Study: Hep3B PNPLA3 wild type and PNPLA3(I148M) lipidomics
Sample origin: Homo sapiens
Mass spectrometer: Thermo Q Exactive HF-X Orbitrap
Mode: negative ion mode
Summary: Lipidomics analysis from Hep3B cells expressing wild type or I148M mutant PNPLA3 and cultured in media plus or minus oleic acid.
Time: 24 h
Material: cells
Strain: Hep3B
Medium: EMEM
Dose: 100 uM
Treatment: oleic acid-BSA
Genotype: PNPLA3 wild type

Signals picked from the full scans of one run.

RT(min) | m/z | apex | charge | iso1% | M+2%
25.10 | 699.337 | 4.5e4 | - | - | -
25.12 | 508.876 | 5.9e4 | - | - | -
25.12 | 235.085 | 4.6e4 | - | - | -
25.15 | 440.889 | 5.7e4 | - | - | -
25.17 | 203.060 | 1.9e5 | 1 | 10 | -
25.17 | 804.577 | 1.5e5 | 1 | 47 | -
25.17 | 372.902 | 1.2e5 | 1 | 8 | -
25.17 | 210.897 | 9.4e4 | - | - | -
25.17 | 830.593 | 8.4e4 | - | - | -
25.17 | 322.887 | 7.8e4 | - | - | -
25.17 | 217.112 | 6.4e4 | 1 | 12 | -
25.17 | 212.895 | 5.7e4 | - | - | -
25.17 | 256.874 | 4.9e4 | - | - | -
25.18 | 214.879 | 1.1e5 | - | - | -
25.18 | 434.872 | 7.0e4 | - | - | -
25.18 | 570.847 | 4.9e4 | - | - | -
25.18 | 502.860 | 4.8e4 | - | - | -
25.20 | 232.764 | 2.4e5 | - | - | -
25.20 | 230.766 | 1.4e5 | - | - | -
25.20 | 236.759 | 6.4e4 | - | - | -
25.20 | 230.956 | 5.0e4 | - | - | -
25.22 | 234.761 | 1.7e5 | - | - | -
25.23 | 256.955 | 5.6e4 | - | - | -
25.32 | 242.994 | 7.8e4 | - | - | -
